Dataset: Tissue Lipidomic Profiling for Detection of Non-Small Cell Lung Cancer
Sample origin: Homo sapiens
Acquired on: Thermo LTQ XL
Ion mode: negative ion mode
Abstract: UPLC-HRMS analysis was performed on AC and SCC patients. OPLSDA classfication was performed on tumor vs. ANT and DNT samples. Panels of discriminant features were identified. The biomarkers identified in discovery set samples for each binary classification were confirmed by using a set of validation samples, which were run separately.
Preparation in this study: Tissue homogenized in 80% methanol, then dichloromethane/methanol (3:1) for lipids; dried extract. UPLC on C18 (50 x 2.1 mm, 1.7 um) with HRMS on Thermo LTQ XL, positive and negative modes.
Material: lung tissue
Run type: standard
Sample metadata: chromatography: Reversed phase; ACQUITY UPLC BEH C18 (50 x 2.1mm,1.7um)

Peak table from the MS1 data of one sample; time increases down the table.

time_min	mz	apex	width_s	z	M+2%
16.24	143.0703	3.9e4	23	-	-
16.26	144.0557	5.3e4	66	-	-
16.26	160.9146	4.3e4	12	-	-
16.26	307.1459	3.9e4	13	-	-
16.26	118.0398	3.9e4	15	-	-
16.26	262.9783	3.7e4	6	-	-
16.26	561.0444	3.6e4	13	-	-
16.27	170.0352	5.7e4	12	-	-
16.27	160.8855	3.3e4	9	-	-
16.27	265.0878	3.3e4	24	-	-
16.29	307.9340	5.8e4	20	-	-
16.29	140.8989	3.9e4	8	-	-
16.29	260.7721	3.7e4	10	-	-
16.29	142.8971	2.8e4	14	-	-
16.31	319.0230	5.5e4	16	-	-
16.31	230.0205	5.5e4	7	-	-
16.31	104.9525	5.1e4	33	-	-
16.31	144.8967	5.0e4	28	-	-
16.31	316.7391	3.8e4	26	-	-
16.31	235.0629	3.7e4	5	-	-
16.33	448.0742	4.6e4	21	-	-
16.33	279.0100	4.4e4	13	-	-
16.33	607.0482	4.4e4	36	-	-
16.33	281.9912	3.5e4	13	-	-
16.33	144.9223	3.2e4	10	-	-
16.33	132.0556	3.2e4	10	-	-
16.33	163.0393	2.7e4	10	-	-
16.35	455.0612	4.8e4	52	-	-
16.35	573.0171	4.4e4	9	-	-
16.35	175.8880	3.9e4	16	-	-
16.35	248.9536	3.9e4	10	-	-
16.35	185.0458	3.6e4	7	-	-
16.35	583.0454	3.4e4	14	-	-
16.37	116.9196	5.5e4	38	-	-
16.37	111.0075	5.3e4	10	-	-
16.37	505.0991	4.7e4	26	-	-
16.37	207.9756	4.6e4	34	-	-
16.37	167.0353	4.1e4	10	-	-
16.37	659.0650	3.7e4	14	-	-
16.37	134.0236	2.9e4	7	-	-
16.39	819.2008	5.3e4	24	-	-
16.39	323.0599	5.1e4	9	-	-
16.39	112.0028	4.5e4	17	-	-
16.39	525.0946	4.3e4	9	-	-
16.39	269.0883	4.2e4	16	-	-
16.39	181.0984	4.1e4	9	-	-
16.41	229.0814	4.7e4	10	-	-
16.41	255.9296	4.2e4	20	-	-
16.41	309.9877	4.0e4	12	-	-
16.43	250.1450	5.5e4	22	-	-
16.43	164.0344	4.9e4	10	-	-
16.43	132.0192	3.8e4	31	-	-
16.45	196.0439	5.4e4	12	-	-
16.45	472.0786	4.2e4	7	-	-
16.45	187.0618	3.6e4	8	-	-
16.47	596.0734	4.7e4	9	-	-
16.47	271.9574	4.0e4	5	-	-
16.47	123.0188	3.6e4	9	-	-
16.49	397.0575	5.7e4	14	-	-
16.49	299.0022	5.2e4	6	-	-
16.49	193.0347	5.2e4	16	-	-
16.49	265.9510	5.1e4	80	-	-
16.51	308.9518	5.6e4	23	-	-
16.51	530.1780	5.1e4	49	-	-
16.51	605.1017	5.0e4	23	-	-
16.51	343.9259	4.5e4	9	-	-
16.51	517.9905	4.2e4	8	-	-
16.51	400.0924	4.1e4	9	-	-
16.53	156.9801	5.4e4	31	-	-
16.53	345.0618	5.3e4	91	-	-
16.53	304.9684	5.3e4	22	-	-
16.53	157.8844	4.8e4	36	-	-
16.53	131.0702	4.8e4	19	-	-
16.53	163.8869	4.2e4	15	-	-
16.53	197.0459	4.2e4	8	-	-
16.53	147.0190	3.6e4	30	-	-
16.53	221.8785	3.5e4	9	-	-
16.55	140.8988	5.8e4	7	-	-
16.55	340.2036	5.5e4	22	-	-
16.55	308.9165	5.0e4	33	-	-
16.57	134.8935	4.6e4	19	-	-
16.57	160.8413	4.2e4	19	-	-
16.57	554.0883	4.1e4	7	-	-
16.57	340.9358	3.5e4	20	-	-
16.57	175.8881	3.3e4	13	-	-
16.59	471.0264	4.1e4	7	-	-
16.59	221.1544	3.8e4	15	-	-
16.60	184.0785	5.6e4	28	-	-
16.60	514.9887	4.9e4	24	-	-
16.60	248.9534	4.7e4	9	-	-
16.60	176.8869	3.9e4	17	-	-
16.60	295.2021	3.3e4	8	-	-
16.62	378.9186	5.2e4	8	-	-
16.62	520.9913	5.0e4	19	-	-
16.62	381.0989	4.8e4	20	-	-
16.62	159.0297	4.1e4	36	-	-
16.62	162.0302	3.6e4	15	-	-
16.62	153.0184	3.6e4	12	-	-
16.62	294.9512	3.5e4	12	-	-
16.64	451.0194	5.8e4	28	-	-
16.64	216.0072	4.9e4	13	-	-
16.66	229.0253	5.2e4	44	-	-
16.66	129.0545	5.2e4	7	-	-
16.66	229.0814	4.5e4	15	-	-
16.66	341.2811	4.4e4	10	-	-
16.66	681.3172	4.3e4	12	-	-
16.66	419.0398	3.9e4	13	-	-
16.68	683.1221	5.6e4	23	-	-
16.68	462.0645	4.9e4	19	-	-
16.68	306.9507	4.8e4	12	-	-
16.68	167.9849	2.7e4	12	-	-
16.72	438.0451	5.7e4	7	-	-
16.72	607.2646	5.6e4	20	-	-
16.72	181.0511	5.1e4	10	-	-
16.72	357.0605	4.7e4	17	-	-
16.72	215.0324	4.5e4	23	-	-
16.72	649.0368	4.5e4	15	-	-
16.72	149.0234	4.0e4	10	-	-
16.72	455.3673	3.3e4	10	-	-
16.72	151.0391	2.9e4	14	-	-
16.74	216.8793	5.4e4	15	-	-
16.74	539.1178	4.9e4	7	-	-
16.74	216.9970	3.6e4	44	-	-
16.74	201.1126	3.5e4	9	-	-
16.76	182.0786	5.2e4	14	-	-
16.76	389.1320	5.0e4	6	-	-
16.76	305.9523	4.8e4	24	-	-
16.76	158.0351	4.7e4	24	-	-
16.78	172.8890	5.1e4	37	-	-
16.78	397.0574	3.6e4	13	-	-
16.78	221.8787	3.4e4	7	-	-
16.80	159.9781	5.5e4	100	-	-
16.80	421.0359	4.8e4	19	-	-
16.80	111.0074	3.7e4	7	-	-
16.80	530.0520	3.4e4	6	-	-
16.82	147.0190	5.0e4	17	-	-
16.82	140.0342	3.4e4	8	-	-
16.84	411.1263	5.0e4	13	-	-
16.84	423.0330	4.9e4	6	-	-
16.86	439.0393	4.9e4	26	-	-
16.86	172.0509	4.3e4	23	-	-
16.86	150.0186	4.1e4	16	-	-
16.86	343.9260	4.0e4	15	-	-
16.86	421.0156	3.8e4	7	-	-
16.86	277.0699	3.7e4	15	-	-
16.86	355.9936	3.3e4	10	-	-
16.88	275.0356	5.8e4	51	-	-
16.88	416.0627	5.2e4	50	-	-
16.88	442.8945	5.0e4	13	-	-
16.89	534.9232	5.4e4	29	-	-
16.89	129.0546	4.7e4	8	-	-
16.89	455.0610	4.7e4	13	-	-
16.89	505.0992	4.5e4	8	-	-
16.89	265.0877	3.7e4	15	-	-
16.89	181.0973	2.9e4	16	-	-
16.91	573.0175	4.8e4	12	-	-
16.91	156.9801	4.7e4	21	-	-
16.91	299.0023	4.4e4	16	-	-
16.91	288.8586	3.7e4	8	-	-
16.91	212.9106	2.6e4	10	-	-
16.93	471.0263	5.5e4	17	-	-
16.93	299.0989	4.8e4	27	-	-
16.93	139.0138	4.1e4	30	-	-
16.93	115.0388	3.6e4	8	-	-
16.95	452.9237	5.5e4	31	-	-
16.95	144.0557	5.5e4	20	-	-
16.95	164.0345	4.6e4	6	-	-
16.95	321.2110	4.3e4	21	-	-
16.95	171.0660	3.8e4	7	-	-
16.95	406.1215	3.2e4	9	-	-
16.97	226.9659	4.9e4	9	-	-
16.97	185.0457	4.9e4	15	-	-
16.97	235.0628	4.6e4	7	-	-
16.97	140.8989	4.5e4	12	-	-
16.97	113.0179	4.4e4	19	-	-
16.97	281.9913	4.3e4	9	-	-
16.97	386.9070	4.2e4	8	-	-
16.97	245.0712	3.8e4	10	-	-
16.99	302.9530	5.5e4	26	-	-
16.99	159.0656	5.2e4	42	-	-
16.99	248.9537	5.0e4	13	-	-
16.99	438.0453	4.8e4	8	-	-
16.99	659.0650	4.5e4	8	-	-
16.99	178.9931	3.6e4	8	-	-
17.01	144.0193	5.2e4	9	-	-
17.01	178.0138	5.2e4	14	-	-
17.01	482.0371	5.1e4	13	-	-
17.01	196.0439	4.6e4	9	-	-
17.01	156.0558	3.1e4	8	-	-
17.03	239.0286	4.6e4	10	-	-
17.03	189.0299	4.6e4	6	-	-
17.03	525.0945	4.5e4	6	-	-
17.03	319.0229	3.8e4	8	-	-
17.03	304.9508	3.8e4	10	-	-
17.03	160.8853	2.7e4	8	-	-
17.05	154.0137	5.2e4	16	-	-
17.05	924.9805	4.2e4	6	-	-
17.05	216.0070	4.0e4	9	-	-
17.07	539.1184	5.6e4	22	-	-
17.07	530.1783	5.1e4	26	-	-
17.07	217.0147	4.4e4	24	-	-
17.07	246.8525	4.3e4	7	-	-
17.07	163.0506	3.8e4	13	-	-
17.07	473.0755	3.5e4	9	-	-
17.09	148.0606	5.0e4	27	-	-
17.09	364.8784	4.4e4	6	-	-
17.11	453.0159	4.3e4	12	-	-
17.11	855.1799	3.4e4	6	-	-
17.13	170.0353	5.8e4	10	-	-
17.13	337.2061	4.3e4	10	-	-
17.13	111.0075	3.9e4	14	-	-
17.15	607.2653	5.1e4	14	-	-
17.15	255.9222	4.6e4	14	-	-
17.15	405.0811	4.0e4	12	-	-
17.16	163.0141	5.6e4	26	-	-
17.16	262.8801	5.3e4	27	-	-
17.16	462.0642	5.0e4	12	-	-
17.16	129.0546	4.7e4	12	-	-
17.16	470.1450	3.5e4	7	-	-
17.18	649.0370	5.6e4	21	-	-
17.18	181.0845	5.5e4	9	-	-
17.18	235.0630	5.1e4	8	-	-
17.18	223.0402	4.8e4	6	-	-
17.18	321.0837	4.7e4	9	-	-
17.18	301.0180	4.4e4	16	-	-
17.18	804.1240	4.1e4	13	-	-
17.20	299.0023	4.6e4	23	-	-
17.20	348.9576	3.6e4	19	-	-
17.22	369.1214	5.1e4	12	-	-
17.22	143.8979	5.0e4	20	-	-
17.22	321.9441	4.7e4	9	-	-
17.22	389.1320	4.2e4	8	-	-
17.22	131.0703	4.0e4	6	-	-
17.22	132.0192	3.3e4	15	-	-
17.24	192.0871	5.8e4	16	-	-
17.26	229.0253	5.5e4	34	-	-
17.26	221.8786	5.0e4	20	-	-
17.26	147.0190	4.9e4	14	-	-
17.26	243.1797	4.5e4	8	-	-
17.26	140.0244	4.4e4	9	-	-
17.26	778.1654	4.3e4	14	-	-
17.26	160.8852	3.4e4	8	-	-
17.26	333.9388	3.3e4	7	-	-
17.28	141.0186	5.5e4	14	-	-
17.28	173.0456	4.4e4	14	-	-
17.30	144.8968	4.7e4	16	-	-
17.30	148.0606	4.3e4	7	-	-
17.30	361.1642	4.2e4	10	-	-
17.32	288.8590	4.7e4	5	-	-
17.32	152.0344	4.6e4	14	-	-
17.32	196.9465	3.3e4	7	-	-
17.34	224.8801	4.7e4	13	-	-
17.34	218.9822	4.3e4	10	-	-
17.34	503.0965	4.3e4	9	-	-
17.34	505.0993	4.3e4	10	-	-
17.34	140.8989	3.9e4	24	-	-
17.34	249.0468	3.9e4	7	-	-
17.36	163.0222	5.4e4	27	-	-
17.36	456.0927	3.3e4	15	-	-
17.36	176.8869	3.2e4	14	-	-
17.38	508.0138	5.6e4	45	-	-
17.38	193.0348	5.2e4	48	-	-
17.38	462.0643	4.9e4	7	-	-
17.38	310.9314	4.9e4	10	-	-
17.38	455.0609	4.6e4	23	-	-
17.38	297.1531	4.1e4	12	-	-
17.38	163.8868	3.3e4	19	-	-
17.40	439.0391	4.8e4	16	-	-
17.40	116.0340	3.9e4	15	-	-
17.40	220.8712	3.0e4	8	-	-
17.42	411.1264	5.5e4	24	-	-
17.42	550.0251	5.2e4	29	-	-
17.44	166.0138	5.2e4	14	-	-
17.44	389.1319	5.0e4	6	-	-
17.44	332.9223	4.0e4	9	-	-
17.44	294.9510	3.9e4	8	-	-
17.45	160.8854	4.9e4	6	-	-
17.45	281.9911	4.7e4	14	-	-
17.47	775.1720	4.5e4	19	-	-
17.47	132.9223	4.2e4	12	-	-
17.47	171.0660	3.5e4	9	-	-
17.49	557.0937	4.9e4	24	-	-
17.49	376.8895	4.6e4	27	-	-
17.49	153.0184	3.9e4	12	-	-
17.51	531.0327	4.8e4	22	-	-
17.51	503.0952	4.5e4	20	-	-
17.51	837.1178	4.2e4	13	-	-
17.51	473.0748	4.1e4	13	-	-
17.51	189.0298	3.8e4	9	-	-
17.53	193.0865	4.6e4	7	-	-
17.53	223.0402	3.9e4	15	-	-
17.55	855.1779	5.6e4	24	-	-
17.55	708.1870	4.0e4	16	-	-
17.57	685.2309	4.2e4	10	-	-
17.57	455.3678	3.6e4	8	-	-
17.59	255.0724	5.5e4	36	-	-
17.59	539.1178	5.2e4	8	-	-
17.59	778.1647	5.1e4	17	-	-
17.59	417.1259	4.8e4	7	-	-
17.59	459.0603	3.7e4	10	-	-
17.61	189.0763	4.6e4	9	-	-
17.61	163.0139	4.2e4	14	-	-
17.61	471.0273	4.0e4	12	-	-
17.63	343.9259	5.3e4	38	-	-
17.63	405.0809	5.2e4	20	-	-
17.63	534.9232	4.7e4	7	-	-
17.63	355.9940	4.3e4	12	-	-
17.63	377.2870	4.2e4	14	-	-
17.65	323.0600	5.0e4	21	-	-
17.65	482.0377	5.0e4	16	-	-
17.65	347.9764	4.7e4	8	-	-
17.67	294.9493	5.3e4	7	-	-
17.67	389.1320	5.0e4	15	-	-
17.67	381.2317	4.3e4	8	-	-
17.69	737.1403	4.0e4	12	-	-
17.72	176.8870	4.3e4	15	-	-
17.74	377.0544	5.8e4	13	-	-
17.74	596.0741	5.3e4	6	-	-
17.74	246.8527	5.1e4	22	-	-
17.74	421.2273	5.0e4	12	-	-
17.74	708.1879	4.6e4	15	-	-
17.74	260.7719	4.5e4	8	-	-
17.74	438.0456	4.2e4	15	-	-
17.74	150.0186	4.1e4	12	-	-
17.74	281.9911	4.0e4	12	-	-
17.76	146.0350	5.4e4	16	-	-
17.78	262.7691	4.2e4	9	-	-
17.78	116.0242	4.0e4	16	-	-
17.80	154.0137	5.5e4	23	-	-
17.80	855.1790	4.7e4	10	-	-
17.80	181.0892	4.4e4	9	-	-
17.80	176.8254	4.0e4	9	-	-
17.80	150.8855	3.9e4	8	-	-
17.80	659.0652	3.7e4	9	-	-
17.84	724.9112	5.6e4	32	-	-
17.86	181.0979	4.6e4	13	-	-
17.88	149.0234	3.6e4	17	-	-
17.90	109.0395	5.7e4	15	-	-
17.90	503.1629	5.6e4	15	-	-
17.90	262.8801	5.3e4	7	-	-
17.94	531.0325	5.1e4	9	-	-
17.94	224.8801	4.8e4	14	-	-
